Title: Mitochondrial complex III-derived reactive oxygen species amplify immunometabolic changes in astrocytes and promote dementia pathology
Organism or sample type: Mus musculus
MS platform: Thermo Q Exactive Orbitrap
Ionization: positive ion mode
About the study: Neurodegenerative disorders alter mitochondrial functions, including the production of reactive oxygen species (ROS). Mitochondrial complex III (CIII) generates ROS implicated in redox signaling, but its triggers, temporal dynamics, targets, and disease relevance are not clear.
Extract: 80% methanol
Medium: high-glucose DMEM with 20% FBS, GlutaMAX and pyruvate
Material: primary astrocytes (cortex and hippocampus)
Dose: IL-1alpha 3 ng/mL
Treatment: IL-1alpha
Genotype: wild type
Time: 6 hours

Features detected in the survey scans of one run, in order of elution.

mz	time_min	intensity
162.089	11.54	1.1e5
513.109	11.54	8.8e4
212.090	11.54	7.1e4
194.048	11.54	6.8e4
324.128	11.54	6.5e4
120.055	11.54	5.7e4
139.086	11.54	5.4e4
162.130	11.54	5.0e4
184.054	11.54	3.8e4
449.143	11.56	3.8e5
353.080	11.56	1.5e5
145.062	11.56	6.4e4
168.032	11.56	5.9e4
244.066	11.56	5.5e4
333.086	11.56	3.9e4
279.154	11.58	1.1e5
367.123	11.58	8.7e4
166.047	11.58	7.8e4
218.150	11.58	7.6e4
195.088	11.58	7.4e4
367.109	11.58	6.4e4
195.122	11.58	5.7e4
140.070	11.58	5.3e4
471.125	11.58	4.6e4
225.072	11.60	4.1e5
206.040	11.60	2.5e5
323.144	11.60	2.2e5
373.163	11.60	1.5e5
169.058	11.60	1.5e5
345.126	11.60	1.5e5
240.053	11.60	1.3e5
471.112	11.60	8.2e4
227.060	11.60	5.3e4
285.093	11.60	4.4e4
241.154	11.60	4.0e4
489.114	11.62	3.9e5
200.032	11.62	2.1e5
145.049	11.62	1.5e5
367.096	11.62	1.0e5
511.096	11.62	8.9e4
